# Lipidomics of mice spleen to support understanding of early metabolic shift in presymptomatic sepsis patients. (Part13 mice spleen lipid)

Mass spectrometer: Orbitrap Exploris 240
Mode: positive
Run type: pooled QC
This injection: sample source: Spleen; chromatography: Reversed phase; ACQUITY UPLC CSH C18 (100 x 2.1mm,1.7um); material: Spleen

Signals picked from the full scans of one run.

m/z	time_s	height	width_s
1487.114	550	7.8e5	6
762.543	550	6.6e5	8
1154.320	550	5.2e5	5
1162.806	550	5.0e5	3
1184.798	550	4.8e5	7
227.452	550	3.9e5	12
203.086	551	1.2e6	10
1146.329	551	8.0e5	9
791.058	551	3.4e5	7
1113.344	552	1.2e6	8
734.433	552	1.0e6	5
1128.814	552	6.4e5	10
1123.333	552	6.2e5	8
1479.125	552	4.7e5	3
961.526	552	4.3e5	12
629.195	552	3.3e5	27
803.550	553	5.8e5	5
792.589	554	9.3e5	10
892.537	554	4.3e5	4
986.231	554	4.2e5	3
837.618	554	4.0e6	18
490.425	554	1.2e6	7
473.399	554	7.7e5	8
546.488	555	7.0e5	9
918.523	555	5.2e5	13
897.186	556	5.8e5	8
951.251	556	4.2e5	5
843.583	556	3.8e5	6
594.243	556	2.4e6	9
894.184	556	1.2e6	9
793.589	557	4.6e5	7
950.248	557	4.3e5	7
518.457	557	4.1e5	7
532.473	557	3.6e5	5
981.334	560	4.4e5	16
820.204	560	4.3e5	9
1194.819	560	1.3e6	9
777.562	561	9.6e5	22
1215.746	561	7.6e5	7
770.062	561	3.3e5	7
862.633	562	1.3e6	10
654.211	562	5.4e5	9
776.560	564	1.8e6	23
760.239	564	1.2e6	11
919.558	565	6.3e5	12
890.280	565	5.0e5	6
980.334	565	5.0e5	44
987.544	565	3.9e5	8
763.235	565	3.3e5	11
706.574	566	1.8e6	10
916.548	566	6.8e5	12
834.219	566	3.3e6	8
522.597	566	3.8e5	8
798.541	567	4.6e6	11
700.528	567	4.0e6	10
726.543	567	3.0e6	10
844.537	567	1.3e6	15
783.068	567	8.0e5	7
762.237	567	6.5e5	12
986.236	567	5.8e5	10
944.539	567	5.1e5	12
780.560	567	4.7e5	12
1164.231	567	3.8e5	11
920.562	567	3.8e5	10
778.233	567	3.4e5	24
1104.171	568	3.2e6	10
757.621	568	1.3e6	10
850.555	568	8.5e5	11
833.672	568	7.5e5	11
399.770	568	6.0e5	14
771.573	568	5.7e5	7
1159.349	568	5.2e5	6
813.550	568	4.0e5	10
1185.352	568	3.3e5	5
984.240	568	4.9e5	18
819.636	568	4.8e5	12
867.542	568	4.3e5	12
779.560	569	6.6e5	10
818.639	569	4.7e5	13
863.324	569	7.1e5	10
760.727	569	6.0e5	8
985.237	569	5.7e5	9
987.235	569	3.7e5	12
1150.301	569	3.7e5	8
1161.235	570	7.7e5	12
912.528	570	7.3e5	14
1109.169	570	7.3e5	8
798.599	570	6.8e5	11
758.623	570	6.1e5	8
703.215	570	4.8e5	36
834.678	570	4.3e5	14
805.255	570	3.4e5	4
864.265	571	1.7e6	8
203.081	571	7.4e5	12
958.278	571	7.4e5	10
818.409	571	6.6e5	9
910.225	571	6.3e5	10
1076.285	571	5.9e5	10
1134.201	571	5.6e5	6
833.295	571	5.5e5	8
